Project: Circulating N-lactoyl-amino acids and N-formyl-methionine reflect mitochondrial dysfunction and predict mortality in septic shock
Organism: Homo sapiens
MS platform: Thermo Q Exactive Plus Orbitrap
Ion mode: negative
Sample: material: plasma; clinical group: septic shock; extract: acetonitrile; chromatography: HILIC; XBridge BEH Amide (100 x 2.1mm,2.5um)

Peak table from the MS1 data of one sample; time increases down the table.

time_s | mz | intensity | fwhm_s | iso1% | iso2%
295 | 90.010 | 6.6e4 | 39 | - | -
295 | 343.995 | 5.9e4 | 9 | - | -
296 | 399.130 | 8.9e5 | 5 | - | -
296 | 130.087 | 3.7e5 | 16 | - | -
296 | 185.057 | 2.9e5 | 5 | - | -
296 | 273.000 | 2.9e5 | 8 | - | -
296 | 253.072 | 2.9e5 | 8 | 11 | -
296 | 286.978 | 2.4e5 | 8 | - | -
296 | 223.098 | 2.4e5 | 8 | - | -
296 | 229.083 | 1.8e5 | 5 | - | -
296 | 164.000 | 1.7e5 | 9 | - | -
296 | 179.108 | 1.4e5 | 8 | - | -
296 | 353.007 | 8.8e4 | 9 | - | -
296 | 357.111 | 7.9e4 | 5 | - | -
296 | 297.973 | 6.6e4 | 6 | - | -
296 | 433.975 | 5.2e4 | 6 | - | -
297 | 169.062 | 4.4e5 | 9 | - | -
297 | 452.138 | 3.3e5 | 5 | - | -
297 | 397.116 | 2.4e5 | 16 | - | -
297 | 529.193 | 2.0e5 | 5 | - | -
297 | 255.088 | 1.6e5 | 11 | - | -
297 | 264.093 | 1.4e5 | 7 | - | -
297 | 474.120 | 1.3e5 | 5 | - | -
297 | 466.124 | 8.8e4 | 6 | - | -
297 | 145.050 | 7.4e4 | 8 | - | -
297 | 901.865 | 6.6e4 | 7 | - | -
297 | 310.009 | 4.4e4 | 7 | - | -
297 | 143.916 | 4.3e4 | 5 | - | -
297 | 316.045 | 3.6e4 | 13 | - | -
298 | 102.056 | 9.0e5 | 6 | - | -
298 | 293.069 | 6.7e5 | 5 | - | -
298 | 334.082 | 5.6e5 | 9 | - | -
298 | 158.119 | 2.3e5 | 5 | - | -
298 | 338.110 | 2.2e5 | 9 | - | -
298 | 247.094 | 1.7e5 | 7 | - | -
298 | 234.976 | 1.6e5 | 56 | - | -
298 | 202.109 | 1.4e5 | 7 | - | -
298 | 369.121 | 1.4e5 | 9 | - | -
298 | 262.130 | 1.1e5 | 5 | - | -
298 | 208.985 | 6.3e4 | 5 | - | -
298 | 156.001 | 5.1e4 | 50 | - | -
298 | 221.984 | 4.5e4 | 5 | - | -
300 | 193.018 | 3.3e5 | 14 | - | -
300 | 287.161 | 2.9e5 | 5 | - | -
300 | 299.089 | 2.3e5 | 5 | - | -
300 | 213.113 | 1.7e5 | 6 | - | -
300 | 245.140 | 1.2e5 | 6 | - | -
300 | 154.087 | 9.7e4 | 8 | - | -
300 | 364.092 | 8.8e4 | 14 | - | -
300 | 108.030 | 8.2e4 | 5 | - | -
301 | 206.010 | 1.0e6 | 9 | - | -
301 | 285.083 | 7.9e5 | 10 | 14 | -
301 | 160.062 | 6.3e5 | 6 | - | -
301 | 261.029 | 5.9e5 | 7 | - | -
301 | 82.954 | 5.1e5 | 24 | - | -
301 | 245.043 | 5.1e5 | 8 | - | -
301 | 142.051 | 4.8e5 | 7 | - | -
301 | 84.951 | 1.9e5 | 14 | - | -
301 | 332.130 | 1.9e5 | 6 | - | -
301 | 324.094 | 1.6e5 | 10 | - | -
301 | 247.040 | 1.6e5 | 6 | - | -
301 | 252.064 | 1.6e5 | 5 | - | -
301 | 225.077 | 1.5e5 | 7 | - | -
301 | 99.020 | 1.1e5 | 80 | - | -
301 | 116.973 | 1.1e5 | 5 | - | -
301 | 92.026 | 9.7e4 | 45 | - | -
301 | 232.065 | 8.3e4 | 6 | - | -
302 | 132.030 | 8.3e5 | 5 | - | -
302 | 360.097 | 6.0e5 | 7 | - | -
302 | 241.108 | 3.7e5 | 6 | - | -
302 | 231.099 | 3.6e5 | 6 | - | -
302 | 115.053 | 3.0e5 | 5 | - | -
302 | 278.062 | 2.9e5 | 5 | - | -
302 | 210.089 | 2.8e5 | 5 | - | -
302 | 366.118 | 2.7e5 | 8 | - | -
302 | 160.025 | 2.5e5 | 17 | - | -
302 | 264.035 | 2.3e5 | 8 | - | -
302 | 288.014 | 2.1e5 | 9 | - | -
302 | 202.072 | 1.9e5 | 5 | - | -
302 | 372.097 | 1.7e5 | 13 | - | -
302 | 209.067 | 1.7e5 | 7 | - | -
302 | 283.068 | 1.5e5 | 5 | - | -
302 | 340.125 | 1.4e5 | 10 | - | -
302 | 106.981 | 1.2e5 | 7 | - | -
302 | 173.046 | 8.1e4 | 6 | - | -
303 | 242.052 | 1.0e6 | 15 | 8 | -
303 | 357.161 | 8.6e5 | 6 | - | -
303 | 103.004 | 8.2e5 | 44 | - | -
303 | 299.136 | 8.1e5 | 6 | - | -
303 | 248.072 | 6.9e5 | 16 | - | -
303 | 291.103 | 6.4e5 | 9 | - | -
303 | 146.082 | 6.4e5 | 8 | - | -
303 | 125.004 | 5.3e5 | 8 | - | -
303 | 217.048 | 4.8e5 | 8 | - | -
303 | 192.034 | 4.5e5 | 17 | - | -
303 | 309.088 | 3.6e5 | 7 | - | -
303 | 130.051 | 3.3e5 | 20 | - | -
303 | 377.146 | 3.2e5 | 12 | - | -
303 | 326.146 | 2.6e5 | 6 | - | -
303 | 296.135 | 2.3e5 | 6 | - | -
303 | 219.046 | 2.3e5 | 7 | - | -
303 | 312.086 | 2.1e5 | 5 | - | -
303 | 122.028 | 1.9e5 | 5 | - | -
303 | 292.140 | 1.9e5 | 14 | - | -
303 | 225.054 | 1.8e5 | 13 | - | -
303 | 332.166 | 1.6e5 | 6 | - | -
303 | 81.953 | 1.6e5 | 6 | - | -
303 | 243.062 | 1.6e5 | 5 | - | -
303 | 306.087 | 1.5e5 | 6 | - | -
303 | 378.117 | 1.4e5 | 9 | - | -
303 | 302.155 | 1.4e5 | 6 | - | -
303 | 357.104 | 1.4e5 | 8 | - | -
303 | 363.124 | 1.3e5 | 9 | - | -
303 | 352.162 | 1.2e5 | 7 | - | -
303 | 203.104 | 1.1e5 | 5 | - | -
304 | 259.013 | 9.4e5 | 6 | - | -
304 | 201.113 | 5.8e5 | 6 | - | -
304 | 272.098 | 4.5e5 | 13 | - | -
304 | 278.118 | 3.2e5 | 12 | - | -
304 | 89.021 | 2.9e5 | 7 | - | -
304 | 172.098 | 2.2e5 | 10 | - | -
304 | 207.066 | 2.1e5 | 5 | - | -
304 | 112.986 | 1.7e5 | 48 | - | -
304 | 173.093 | 1.4e5 | 7 | - | -
304 | 112.040 | 8.0e4 | 12 | - | -
305 | 305.119 | 8.5e5 | 6 | - | -
305 | 311.666 | 7.7e5 | 7 | 44 | -
305 | 222.047 | 7.4e5 | 15 | - | -
305 | 269.088 | 7.0e5 | 12 | 27 | -
305 | 404.708 | 6.6e5 | 6 | 42 | -
305 | 153.092 | 5.3e5 | 8 | - | -
305 | 253.057 | 5.2e5 | 13 | - | -
305 | 129.019 | 5.1e5 | 40 | - | -
305 | 543.281 | 5.0e5 | 3 | - | -
305 | 275.108 | 4.7e5 | 12 | - | -
305 | 175.025 | 3.6e5 | 16 | - | -
305 | 491.729 | 3.6e5 | 6 | - | -
305 | 484.129 | 3.3e5 | 6 | - | -
305 | 115.029 | 2.5e5 | 13 | - | -
305 | 135.048 | 2.5e5 | 6 | - | -
305 | 313.115 | 2.4e5 | 9 | - | -
305 | 121.039 | 2.3e5 | 13 | - | -
305 | 305.023 | 2.2e5 | 15 | - | -
305 | 101.021 | 2.2e5 | 10 | - | -
305 | 84.009 | 2.1e5 | 13 | - | -
305 | 327.101 | 2.0e5 | 15 | - | -
305 | 264.073 | 1.8e5 | 10 | - | -
305 | 293.176 | 1.7e5 | 17 | - | -
305 | 193.036 | 1.7e5 | 15 | - | -
305 | 133.014 | 1.5e5 | 16 | - | -
305 | 334.127 | 1.4e5 | 8 | - | -
305 | 353.121 | 1.4e5 | 15 | - | -
305 | 383.134 | 1.4e5 | 5 | - | -
305 | 141.067 | 1.3e5 | 9 | - | -
305 | 314.092 | 9.9e4 | 6 | - | -
305 | 246.981 | 9.7e4 | 8 | - | -
305 | 189.077 | 9.5e4 | 8 | - | -
306 | 312.094 | 7.3e5 | 7 | - | -
306 | 133.051 | 6.7e5 | 6 | - | -
306 | 145.062 | 5.8e5 | 7 | - | -
306 | 494.739 | 4.7e5 | 5 | - | -
306 | 325.125 | 4.5e5 | 5 | - | -
306 | 318.114 | 4.4e5 | 7 | - | -
306 | 331.146 | 3.2e5 | 6 | - | -
306 | 249.062 | 3.0e5 | 5 | - | -
306 | 179.045 | 2.9e5 | 7 | - | -
306 | 113.021 | 2.8e5 | 12 | - | -
306 | 407.096 | 2.5e5 | 12 | - | -
306 | 485.166 | 2.4e5 | 5 | - | -
306 | 86.025 | 2.1e5 | 14 | - | -
306 | 401.076 | 2.0e5 | 10 | - | -
306 | 179.135 | 1.6e5 | 14 | - | -
306 | 205.052 | 1.3e5 | 10 | - | -
306 | 156.013 | 1.2e5 | 10 | - | -
306 | 143.021 | 8.5e4 | 67 | - | -
308 | 319.115 | 7.2e5 | 5 | - | -
308 | 216.099 | 7.1e5 | 5 | - | -
308 | 325.135 | 5.2e5 | 5 | - | -
308 | 112.017 | 3.5e5 | 8 | - | -
308 | 375.130 | 3.4e5 | 14 | - | -
308 | 178.976 | 2.7e5 | 10 | - | -
308 | 250.072 | 2.3e5 | 6 | - | -
308 | 128.005 | 1.6e5 | 10 | - | -
308 | 138.056 | 9.1e4 | 5 | - | -
308 | 171.028 | 8.7e4 | 10 | - | -
309 | 88.041 | 1.0e6 | 5 | - | -
309 | 202.120 | 8.0e5 | 7 | - | -
309 | 139.051 | 7.8e5 | 7 | - | -
309 | 342.123 | 7.6e5 | 6 | - | -
309 | 348.143 | 6.2e5 | 6 | - | -
309 | 171.066 | 4.8e5 | 7 | - | -
309 | 159.077 | 4.3e5 | 5 | - | -
309 | 775.847 | 3.7e5 | 13 | 34 | -
309 | 77.016 | 3.7e5 | 13 | - | -
309 | 219.064 | 2.9e5 | 6 | - | -
309 | 552.192 | 1.4e5 | 13 | - | -
309 | 316.125 | 1.2e5 | 9 | - | -
309 | 157.037 | 1.2e5 | 12 | - | -
309 | 114.992 | 9.7e4 | 7 | - | -
309 | 214.927 | 9.3e4 | 14 | - | -
